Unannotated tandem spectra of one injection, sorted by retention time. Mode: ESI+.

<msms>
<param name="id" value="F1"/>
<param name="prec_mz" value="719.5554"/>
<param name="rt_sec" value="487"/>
<mz>689.2018 689.1758 689.1431 688.5858 688.5345 688.2477 688.1967 684.1990 678.6638 671.5740 671.5533 659.4904 653.5396 643.5945 643.5250 474.9883 447.0972 433.0807 432.0815 431.0857 430.0851 429.0887 419.0800 389.2963 369.3532 367.3226 363.0194 361.0269 359.0307 358.0692 355.0703 339.2884 339.2230 285.0038 239.0941 225.0474</mz>
<ab>17 5 7 17 13 5 35 100 3 5 7 7 11 5 15 4 3 5 3 6 5 23 4 10 7 3 5 5 21 4 11 9 4 3 3 4</ab>
</msms>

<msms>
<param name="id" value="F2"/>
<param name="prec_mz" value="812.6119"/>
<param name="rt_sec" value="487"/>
<mz>812.6130 809.9979 796.6228 794.6811 753.5888 753.5318 737.5483 719.6004 719.5638 688.6146 688.5325 688.1942 684.2047 655.6011 650.6417 632.6330 629.5401 607.5664 185.0754 184.0726 146.9822</mz>
<ab>100 1 18 1 1 3 2 1 3 1 1 2 4 5 1 1 2 2 1 15 1</ab>
</msms>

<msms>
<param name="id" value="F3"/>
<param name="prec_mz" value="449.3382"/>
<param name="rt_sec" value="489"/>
<mz>449.3346 436.3626 436.3369 391.2823 391.2134 383.3242 279.1541 209.0785 167.0466 167.0286 149.0227 59.0743 59.0620 58.8880</mz>
<ab>61 4 40 69 7 13 34 5 7 7 93 15 100 9</ab>
</msms>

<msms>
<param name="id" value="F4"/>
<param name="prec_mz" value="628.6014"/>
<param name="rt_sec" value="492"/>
<mz>628.6004 610.6048 598.5941 589.5264 589.4600 589.4251 589.3311 576.5329 576.4931 550.6840 550.6223 550.5055 548.5266 548.5037 546.3395 477.4198 475.4280 475.4125 439.3708 421.3551 419.3564 369.3490 355.2820 280.2700 264.2677 262.2538 221.1176</mz>
<ab>69 6 2 80 40 6 2 100 2 2 56 13 2 10 5 13 5 20 3 5 15 4 3 2 9 17 10</ab>
</msms>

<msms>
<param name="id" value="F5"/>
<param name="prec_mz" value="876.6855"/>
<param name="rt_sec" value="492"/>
<mz>876.6814 866.6606 798.6810 798.6297 780.6662 760.5808 618.6141 184.0719</mz>
<ab>36 100 4 2 10 8 4 22</ab>
</msms>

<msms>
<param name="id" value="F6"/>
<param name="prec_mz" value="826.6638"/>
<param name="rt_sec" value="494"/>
<mz>826.6650 820.6621 820.5200 808.5920 806.5608 805.9958 667.5997 625.5236 389.3039 184.0723</mz>
<ab>95 100 2 50 3 2 9 2 4 22</ab>
</msms>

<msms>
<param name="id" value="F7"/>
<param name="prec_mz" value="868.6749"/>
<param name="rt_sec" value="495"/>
<mz>868.6740 852.6802 852.5920 842.6609 810.5948 184.0726</mz>
<ab>100 52 2 11 4 18</ab>
</msms>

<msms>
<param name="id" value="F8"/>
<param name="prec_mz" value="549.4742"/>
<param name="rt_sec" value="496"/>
<mz>532.4802 476.4175 475.4143 420.3547 419.3518 350.3401 219.1739 205.1220 168.0731 167.0699 164.1138 163.1106 150.0614 149.0590 108.0523 107.0489</mz>
<ab>11 100 14 74 27 4 2 3 7 21 2 5 12 38 3 11</ab>
</msms>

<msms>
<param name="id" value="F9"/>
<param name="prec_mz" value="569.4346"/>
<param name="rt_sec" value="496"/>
<mz>569.4310 549.5659 549.5072 532.4770 531.4710 476.4517 476.4172 475.4121 420.3532 419.3510 220.1785 219.1741 206.1262 205.1215 168.0737 167.0709 164.1143 163.1125 150.0618 149.0597 107.0487</mz>
<ab>35 3 69 12 3 3 100 13 86 33 4 6 3 3 5 11 5 7 9 24 2</ab>
</msms>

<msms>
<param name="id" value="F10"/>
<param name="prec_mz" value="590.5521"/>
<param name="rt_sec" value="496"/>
<mz>572.5748 569.4335 569.3763 549.5054 548.5027 541.5110 532.4738 476.4170 475.4214 420.3547 419.3521 340.3654 282.2800 268.2635 264.2708 250.2517 219.1753 200.2370 168.0729 167.0723 163.1112 150.0634 149.0647 60.0819 60.0623 59.0618</mz>
<ab>7 68 6 65 2 2 7 100 15 73 23 4 2 3 11 20 4 14 4 2 3 2 4 6 4 53</ab>
</msms>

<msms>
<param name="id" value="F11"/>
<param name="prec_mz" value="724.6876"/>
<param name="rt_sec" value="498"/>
<mz>724.6875 669.5530 664.4502 662.6037 59.0617</mz>
<ab>14 100 2 21 3</ab>
</msms>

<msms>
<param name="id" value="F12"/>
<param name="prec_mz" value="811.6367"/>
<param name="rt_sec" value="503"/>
<mz>794.6827 752.5284 698.6260 670.6184 669.6139 656.5825 628.5333 185.0762 184.0724</mz>
<ab>3 4 11 100 8 9 3 7 62</ab>
</msms>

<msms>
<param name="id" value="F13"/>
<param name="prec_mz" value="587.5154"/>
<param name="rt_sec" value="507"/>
<mz>587.5150 574.5756 574.5229 574.4166 529.4543 487.4515 454.3054 436.3418 391.2848 383.3270 279.1678 259.1703 221.1169 165.0537 149.0231 59.0627</mz>
<ab>77 8 100 15 62 7 10 72 49 50 13 8 9 2 13 36</ab>
</msms>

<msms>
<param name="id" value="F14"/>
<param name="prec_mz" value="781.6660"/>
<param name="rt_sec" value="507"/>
<mz>781.6630 776.6498 776.5699 722.4935 640.6358 598.4948 587.5059 574.5168 369.3465 184.0725 59.0621</mz>
<ab>39 100 4 3 3 4 3 4 3 40 8</ab>
</msms>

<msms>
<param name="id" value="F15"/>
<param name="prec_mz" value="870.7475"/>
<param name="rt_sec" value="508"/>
<mz>870.7436 818.6761 815.6959 812.6038 794.6815 760.5782 185.0737 184.0724</mz>
<ab>20 100 81 5 3 6 2 21</ab>
</msms>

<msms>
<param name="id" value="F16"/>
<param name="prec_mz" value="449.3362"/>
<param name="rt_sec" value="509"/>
<mz>449.3301 429.3717 429.3142 429.2381 413.2639 411.3698 401.3389 303.2411 301.1360 279.0944 237.0736 219.0509 205.1226 191.1055 189.1254 187.1248 177.0912 175.1095 165.0898 163.1292 59.0707 59.0619</mz>
<ab>14 100 3 3 63 3 6 3 6 3 4 2 2 5 2 8 10 3 29 5 8 31</ab>
</msms>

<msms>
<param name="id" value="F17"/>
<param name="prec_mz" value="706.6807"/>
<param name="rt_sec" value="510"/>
<mz>706.6791 704.4539 680.6633 680.5961 680.5765 680.4811 678.4860 663.4441 662.6412 648.6236 630.6134 612.6028 607.3861 604.5977 600.6147 551.3542 551.3270 495.2692 381.3010 369.3535 282.2776 264.2663 252.2669 59.0623</mz>
<ab>100 1 32 1 1 1 1 6 1 4 27 2 2 2 1 1 2 3 1 1 2 11 1 21</ab>
</msms>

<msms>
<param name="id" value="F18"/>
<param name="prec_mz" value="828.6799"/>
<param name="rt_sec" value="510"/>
<mz>828.6763 806.7541 806.6614 806.5663 805.5539 768.5697 746.5913 706.6797 680.6609 648.6256 630.6135 612.6136 184.0723</mz>
<ab>100 4 15 93 3 2 8 63 15 2 12 3 38</ab>
</msms>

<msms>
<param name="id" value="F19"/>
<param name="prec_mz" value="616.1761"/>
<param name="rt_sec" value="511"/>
<mz>616.1740 605.3096 604.6019 604.5410 604.4735 586.5966 574.5782 557.1646 340.3588 282.2788 264.2671 252.2682</mz>
<ab>41 2 100 3 3 16 5 5 3 11 85 7</ab>
</msms>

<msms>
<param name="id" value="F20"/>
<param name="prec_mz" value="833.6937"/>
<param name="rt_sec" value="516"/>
<mz>829.6970 829.5594 774.5137 650.5180 184.0716</mz>
<ab>100 6 4 5 16</ab>
</msms>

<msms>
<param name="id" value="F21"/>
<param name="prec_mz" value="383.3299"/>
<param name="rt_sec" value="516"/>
<mz>383.3285 369.3500 369.2812 365.3212 341.0031 259.2447 247.2417 219.2210 215.1778 201.1714 189.1629 175.1482 161.1333 159.1152 149.1325 147.1175 59.0768</mz>
<ab>100 81 2 4 2 6 3 3 7 4 3 3 10 7 3 3 2</ab>
</msms>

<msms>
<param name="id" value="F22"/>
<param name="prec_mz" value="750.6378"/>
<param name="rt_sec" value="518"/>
<mz>750.6397 727.5659 726.6404 726.5460 703.5626 687.5526 481.4329 383.3699 369.3523 359.2201 335.2202 319.2295 310.3033 88.1137</mz>
<ab>44 16 40 6 100 3 3 2 17 7 8 2 2 3</ab>
</msms>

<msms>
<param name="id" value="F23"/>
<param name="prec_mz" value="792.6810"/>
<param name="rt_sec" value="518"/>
<mz>792.6713 784.6498 784.5817 782.0620 763.6265 763.5877 763.5262 758.5717 758.2332 758.2089 750.6429 725.5362 616.1716 577.5053 184.0721 88.1119</mz>
<ab>11 3 100 2 23 7 2 20 6 6 3 3 3 3 23 5</ab>
</msms>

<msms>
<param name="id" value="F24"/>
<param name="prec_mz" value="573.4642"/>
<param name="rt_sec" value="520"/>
<mz>573.4661 532.5076 532.4349 532.3829 515.4110 515.3499 459.1369 413.2820 413.2609 384.3210 329.2132 143.0136 59.0618</mz>
<ab>38 8 41 20 100 8 2 3 35 3 39 6 20</ab>
</msms>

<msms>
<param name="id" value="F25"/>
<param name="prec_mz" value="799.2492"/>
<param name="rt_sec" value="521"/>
<mz>799.2506 797.1019 781.6722 781.5488 740.5699 740.5477 740.4709 698.5511 658.6210 573.5860 573.5449 573.5082 573.4836 573.4631 573.4153 573.3950 573.3124 573.1754 532.4335 515.4111 515.3945 430.3864 413.2631 392.2845 391.2837 337.2759 329.2103 280.1609 279.1600 279.1516 261.1511 184.0724 168.0389 167.0329 149.0215 59.0627</mz>
<ab>100 4 5 5 6 4 4 7 4 6 7 11 7 51 5 5 9 4 3 17 4 4 6 47 69 4 7 9 9 5 4 41 5 11 22 13</ab>
</msms>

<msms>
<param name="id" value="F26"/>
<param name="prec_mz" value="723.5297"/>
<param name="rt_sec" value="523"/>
<mz>723.5293 706.5894 694.6796 694.5718 694.5317 688.5773 676.6583 670.5695 636.6275 618.6232 579.5328 370.3545 369.3494 355.1860 319.2251 301.2150 161.1319 147.1160 88.1122</mz>
<ab>65 4 36 3 12 5 7 3 2 6 100 55 47 9 3 3 3 3 6</ab>
</msms>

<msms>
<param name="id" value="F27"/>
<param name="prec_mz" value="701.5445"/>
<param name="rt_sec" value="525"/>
<mz>701.5478 690.6367 690.5518 668.6555 650.6452 371.3590 370.3591 369.3517 333.2043</mz>
<ab>100 30 1 2 1 1 1 4 11</ab>
</msms>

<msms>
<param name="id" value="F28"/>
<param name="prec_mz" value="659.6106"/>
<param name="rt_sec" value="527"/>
<mz>659.6097 656.5806 645.4430 495.4397 470.4223 467.4072 439.3755 411.3417 383.3136 355.2833 155.1431</mz>
<ab>37 75 18 56 3 100 15 3 34 30 2</ab>
</msms>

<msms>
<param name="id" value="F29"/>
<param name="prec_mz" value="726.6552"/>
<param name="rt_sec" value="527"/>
<mz>722.6085 705.5801 697.5977 687.5666 370.3564 369.3514 358.2049 357.2006 319.2247 301.2162 259.2407 243.2110 175.1492 161.1315 88.1128</mz>
<ab>18 3 6 6 6 100 2 2 2 3 2 3 2 3 15</ab>
</msms>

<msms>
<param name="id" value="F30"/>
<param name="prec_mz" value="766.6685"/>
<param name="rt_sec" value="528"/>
<mz>766.6658 737.6166 737.5339 727.5613 726.6415 726.5477 725.5493 722.6004 369.3525 88.1126</mz>
<ab>100 60 1 2 16 15 2 1 5 23</ab>
</msms>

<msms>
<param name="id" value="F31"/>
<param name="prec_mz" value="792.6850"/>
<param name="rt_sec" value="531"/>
<mz>792.6799 788.6114 647.6321 310.3091 184.0722 88.1126</mz>
<ab>31 100 18 3 9 6</ab>
</msms>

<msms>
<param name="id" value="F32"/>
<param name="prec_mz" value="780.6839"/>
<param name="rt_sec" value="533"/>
<mz>780.6803 745.6232 725.6221 725.5453 721.4800 597.4857 369.3504 357.2022 102.1272</mz>
<ab>9 2 11 100 5 3 3 11 2</ab>
</msms>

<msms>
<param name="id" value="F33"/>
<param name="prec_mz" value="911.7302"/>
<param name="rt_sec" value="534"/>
<mz>911.7291 908.8124 894.7084 824.6272 810.5996 781.5474 780.6752 780.5493 745.6229 725.6262 725.5461 721.4722 720.5962 655.5055 639.5789 629.4697 597.4825 575.5052 357.2026 335.2194 184.0702</mz>
<ab>100 1 1 1 2 1 6 28 1 2 19 4 1 1 1 2 2 1 1 1 1</ab>
</msms>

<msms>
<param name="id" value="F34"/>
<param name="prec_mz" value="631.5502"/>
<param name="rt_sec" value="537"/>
<mz>614.1708 563.4722 478.3864 478.3287 369.3496 263.1957 175.1471 161.1326</mz>
<ab>2 2 100 3 46 6 2 3</ab>
</msms>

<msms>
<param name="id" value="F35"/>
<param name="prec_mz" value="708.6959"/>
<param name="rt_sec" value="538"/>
<mz>708.6956 672.6244 632.6302 603.5345 575.5022 411.3455 409.3296 59.0623</mz>
<ab>80 100 3 2 3 2 5 12</ab>
</msms>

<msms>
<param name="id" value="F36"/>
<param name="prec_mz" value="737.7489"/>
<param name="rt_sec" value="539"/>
<mz>737.7458 720.5844 720.5068 708.6935 708.6124 708.5125 708.4103 702.5714 672.6246 650.6439 632.6315 614.6234 603.5357 579.5391 575.5066 435.3466 411.3450 409.3291 384.3693 383.3668 282.2786 264.2677 88.1126 59.0620</mz>
<ab>100 2 1 46 9 1 1 2 8 8 21 2 2 1 1 2 1 3 4 2 1 5 26 1</ab>
</msms>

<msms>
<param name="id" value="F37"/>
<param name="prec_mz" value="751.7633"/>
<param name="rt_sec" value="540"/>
<mz>751.7554 716.5925 711.3762 710.3787 709.3775 694.3431 670.6586 670.5966 670.5199 650.6446 634.6501 632.6305 616.6370 537.4835 509.4545 481.4240 453.3924 411.3475 398.3899 397.3311 383.3164 383.2158 370.3539 369.3500 355.2823 102.1281 88.1128 59.0613</mz>
<ab>30 2 60 100 5 3 3 55 14 2 14 3 5 4 22 35 7 5 2 6 16 3 2 3 9 10 5 5</ab>
</msms>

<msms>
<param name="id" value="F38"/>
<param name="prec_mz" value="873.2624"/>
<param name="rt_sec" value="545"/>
<mz>873.2610 856.7272 846.6941 846.5717 846.4965 837.7134 830.7017 830.5725 830.5449 814.6345 788.6301 786.6020 785.5834 771.4819 759.5643 734.6293 734.5632 647.5195 647.4567 601.5020 185.0756 184.0727 59.0611</mz>
<ab>47 3 100 3 2 3 43 9 3 4 4 49 13 3 5 2 5 2 12 2 4 87 3</ab>
</msms>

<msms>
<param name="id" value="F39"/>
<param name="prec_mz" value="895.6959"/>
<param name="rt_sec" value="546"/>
<mz>888.7665 888.6620 888.6027 880.7128 880.5386 873.7156 872.7347 872.7056 871.7423 853.7284 846.6892 835.7203 835.6926 810.5959 808.5753 787.6047 786.5962 615.5150 601.5106 599.5026 597.4915 589.4800 575.5008 573.4836 571.4835 261.2211 184.0721</mz>
<ab>47 6 4 75 2 11 3 4 6 100 5 5 3 2 6 5 4 2 11 9 16 5 13 13 5 4 6</ab>
</msms>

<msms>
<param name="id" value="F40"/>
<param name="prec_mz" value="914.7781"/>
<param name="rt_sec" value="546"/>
<mz>914.7715 910.7161 910.5773 897.7558 895.7284 895.6813 893.7192 888.7606 880.7464 880.7156 879.7414 853.7365 853.7075 809.5876 625.5210 617.5058 616.5098 615.5068 613.4810 601.5171 599.5009 597.4850 575.4977 277.2162 261.2240</mz>
<ab>86 63 5 4 41 7 22 13 5 10 100 11 4 2 2 4 2 4 23 7 32 11 4 3 2</ab>
</msms>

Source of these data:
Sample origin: Mus musculus
Time: 10 months
Material: plasma
Treatment: maternal Western diet plus BPA
Dataset: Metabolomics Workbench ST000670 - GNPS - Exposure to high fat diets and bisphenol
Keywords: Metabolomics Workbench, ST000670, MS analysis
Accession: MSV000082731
